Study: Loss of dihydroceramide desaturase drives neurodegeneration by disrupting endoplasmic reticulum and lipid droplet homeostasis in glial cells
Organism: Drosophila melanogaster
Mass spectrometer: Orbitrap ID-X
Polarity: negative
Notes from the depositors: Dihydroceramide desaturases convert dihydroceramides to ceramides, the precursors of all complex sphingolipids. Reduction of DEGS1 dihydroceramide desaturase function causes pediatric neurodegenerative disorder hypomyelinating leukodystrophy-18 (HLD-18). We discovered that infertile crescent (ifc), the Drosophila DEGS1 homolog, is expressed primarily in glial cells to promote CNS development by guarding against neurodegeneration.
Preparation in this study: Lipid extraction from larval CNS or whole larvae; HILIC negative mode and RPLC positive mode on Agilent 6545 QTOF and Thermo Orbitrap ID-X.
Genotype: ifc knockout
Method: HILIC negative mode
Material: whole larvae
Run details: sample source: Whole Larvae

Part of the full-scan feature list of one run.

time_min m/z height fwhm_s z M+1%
0.62 112.052 5.9e4 8 - -
0.65 112.052 5.7e4 2 - -
0.72 114.056 4.5e4 10 - -
0.73 99.020 8.8e4 13 1 4
0.73 97.041 7.9e4 42 - -
0.73 110.940 7.7e4 8 - -
0.73 159.031 2.3e4 11 - -
0.74 166.054 1.1e5 15 - -
0.74 91.030 9.9e4 37 1 5
0.74 141.021 5.0e4 4 1 9
0.74 157.052 3.5e4 20 - -
0.74 553.342 1.2e5 5 2 55
0.74 566.349 8.2e4 5 2 72
0.74 112.052 6.9e4 5 - -
0.74 119.025 5.1e4 11 - -
0.74 90.010 4.9e4 11 - -
0.74 579.356 4.9e4 5 - -
0.74 74.025 3.9e4 13 - -
0.74 684.455 3.6e4 5 2 84
0.74 98.025 3.5e4 8 - -
0.74 671.448 3.4e4 7 2 110
0.74 138.031 3.1e4 39 - -
0.74 109.942 2.9e4 12 - -
0.74 697.466 2.7e4 5 2 91
0.74 108.020 2.2e4 40 - -
0.74 118.051 2.2e4 29 - -
0.74 112.004 1.8e4 39 - -
0.74 567.858 1.7e4 4 - -
0.74 135.971 1.6e4 39 - -
0.74 109.041 1.5e4 39 - -
0.74 181.052 1.4e4 13 - -
0.74 710.974 1.4e4 5 2 60
0.74 143.035 1.3e4 20 - -
0.74 126.935 1.2e4 20 - -
0.75 83.025 1.3e5 40 1 3
0.75 92.025 6.7e4 6 - -
0.75 95.980 5.3e4 25 - -
0.75 130.931 4.0e4 9 - -
0.75 130.041 2.5e4 7 - -
0.75 102.056 1.6e4 38 - -
0.75 133.041 1.5e4 39 - -
0.75 101.024 1.3e4 40 - -
0.76 132.020 2.0e4 39 - -
0.77 114.936 5.1e4 15 - -
0.77 567.353 3.7e4 6 - -
0.77 116.072 2.5e4 35 - -
0.77 116.934 2.3e4 39 - -
0.77 158.036 1.3e4 38 - -
0.78 719.488 1.4e5 6 1 46
0.78 136.943 1.3e5 7 - -
0.78 121.041 4.9e4 41 - -
0.78 461.249 4.8e4 5 2 67
0.78 157.052 3.8e4 4 - -
0.78 579.858 3.0e4 6 2 70
0.78 123.902 1.9e4 5 - -
0.78 85.030 1.8e4 7 - -
0.78 169.098 1.8e4 6 - -
0.78 592.363 1.7e4 4 - -
0.78 285.117 1.2e4 2 - -
0.78 448.242 1.1e5 5 2 67
0.78 307.195 7.7e4 4 - -
0.78 747.517 7.6e4 3 1 67
0.78 107.025 4.4e4 33 - -
0.78 337.205 4.2e4 3 - -
0.78 305.216 4.0e4 3 - -
0.78 583.367 3.6e4 4 - -
0.78 769.503 3.2e4 3 - -
0.78 201.070 2.2e4 4 - -
0.78 421.226 1.6e4 2 - -
0.78 183.011 1.4e4 2 - -
0.78 144.111 1.4e4 6 - -
0.78 132.057 1.3e4 3 - -
0.78 610.387 1.3e4 2 - -
0.78 435.958 1.3e4 3 - -
0.79 435.234 1.5e5 5 2 40
0.79 717.471 1.3e5 3 1 41
0.79 248.080 1.3e5 4 - -
0.79 743.487 1.2e5 5 1 39
0.79 327.290 1.2e5 3 1 20
0.79 88.040 1.1e5 46 - -
0.79 353.215 9.8e4 4 - -
0.79 527.306 9.0e4 4 1 36
0.79 112.052 8.3e4 5 - -
0.79 771.520 7.9e4 4 1 46
0.79 291.200 7.5e4 3 - -
0.79 473.283 6.4e4 4 1 30
0.79 367.231 6.2e4 4 1 30
0.79 773.536 5.9e4 4 1 51
0.79 555.336 5.8e4 4 1 41
0.79 691.457 4.8e4 3 - -
0.79 611.399 4.4e4 4 - -
0.79 279.164 4.3e4 4 - -
0.79 355.321 4.3e4 3 - -
0.79 374.270 3.9e4 3 1 32
0.79 309.174 3.8e4 3 - -
0.79 96.977 3.8e4 39 - -
0.79 353.200 3.3e4 3 - -
0.79 337.184 3.2e4 2 - -
0.79 186.114 3.0e4 6 - -
0.79 82.030 2.3e4 15 - -
0.79 125.036 2.2e4 39 - -
0.79 321.210 1.9e4 2 - -
0.79 741.472 1.8e4 3 - -
0.79 139.938 1.8e4 39 - -
0.79 447.134 1.6e4 2 - -
0.79 340.285 1.5e4 2 - -
0.80 807.501 1.5e5 2 - -
0.80 271.228 1.3e5 7 - -
0.80 277.185 9.7e4 3 - -
0.80 239.067 9.6e4 4 - -
0.80 301.072 6.1e4 3 - -
0.80 829.486 4.3e4 2 - -
0.80 112.986 4.1e4 12 - -
0.80 155.002 3.8e4 9 - -
0.80 381.231 3.4e4 3 - -
0.80 249.153 3.2e4 2 - -
0.80 113.036 3.1e4 40 - -
0.80 330.210 2.5e4 2 - -
0.80 589.388 2.1e4 3 - -
0.81 76.970 1.3e5 4 - -
0.81 129.092 5.0e4 26 - -
0.81 241.072 4.0e4 2 - -
0.81 172.063 3.2e4 40 - -
0.81 117.019 1.6e4 24 - -
0.81 717.473 8.7e4 3 - -
0.81 251.096 8.7e4 6 - -
0.81 862.553 7.0e4 4 - -
0.81 114.056 6.4e4 10 - -
0.81 134.047 4.4e4 13 - -
0.81 390.264 4.2e4 3 - -
0.81 730.465 3.4e4 2 - -
0.81 362.236 2.5e4 3 - -
0.82 832.508 1.8e5 6 - -
0.82 299.259 9.7e4 8 - -
0.82 829.491 9.4e4 6 - -
0.83 745.504 1.4e5 4 1 55
0.83 777.456 4.0e4 2 - -
0.83 196.143 3.0e4 2 - -
0.83 202.054 1.3e5 5 - -
0.83 309.280 7.5e4 6 - -
0.83 809.513 6.6e4 2 - -
0.84 759.505 1.4e5 4 1 30
0.84 251.202 1.2e5 3 - -
0.84 141.021 5.8e4 2 - -
0.85 195.139 1.9e5 5 - -
0.85 202.089 1.9e5 5 - -
0.85 780.477 8.9e4 6 - -
0.85 209.095 8.2e4 2 - -
0.85 830.494 7.8e4 4 - -
0.85 732.484 4.5e4 5 - -
0.85 295.264 4.4e4 4 - -
0.86 808.508 1.5e5 6 - -
0.86 177.621 1.2e5 3 - -
0.86 368.244 1.2e5 6 - -
0.86 297.280 1.5e5 5 - -
0.86 269.213 1.5e5 6 - -
0.86 201.071 1.4e5 3 - -
0.86 337.311 1.4e5 5 - -
0.86 202.095 1.2e5 3 - -
0.86 408.276 9.9e4 4 - -
0.86 296.223 7.2e4 3 - -
0.86 297.231 6.8e4 5 - -
0.86 353.244 6.5e4 5 - -
0.86 682.435 5.3e4 4 - -
0.86 836.534 5.3e4 6 - -
0.86 364.259 4.3e4 3 - -
0.87 202.059 1.7e5 6 - -
0.87 202.092 1.5e5 5 - -
0.87 243.197 1.5e5 7 - -
0.87 187.134 1.5e5 5 - -
0.87 183.619 1.4e5 3 - -
0.87 202.099 1.3e5 3 - -
0.87 297.243 1.2e5 6 - -
0.87 201.991 9.9e4 7 - -
0.87 184.626 9.0e4 6 - -
0.87 392.761 6.9e4 3 - -
0.87 242.104 5.1e4 4 - -
0.88 186.041 1.6e5 5 - -
0.88 784.515 1.4e5 3 1 80
0.88 290.117 1.0e5 4 - -
0.88 685.465 9.5e4 3 - -
0.88 202.101 1.6e5 5 - -
0.88 383.263 1.6e5 5 - -
0.88 225.181 1.5e5 5 - -
0.88 146.046 1.5e5 6 - -
0.88 169.124 1.1e5 6 - -
0.88 370.259 9.0e4 4 - -
0.88 116.025 7.7e4 15 - -
0.88 334.214 6.6e4 4 - -
0.88 102.056 5.4e4 4 - -
0.88 313.238 4.3e4 3 - -
0.89 141.092 1.4e5 5 - -
0.89 697.465 1.1e5 4 1 51
0.89 155.108 9.0e4 5 - -
0.89 270.208 8.9e4 7 - -
0.89 227.129 8.6e4 6 - -
0.89 183.139 7.4e4 5 - -
0.89 287.223 5.0e4 3 - -
0.89 671.448 4.8e4 4 - -
0.90 177.092 6.8e4 3 - -
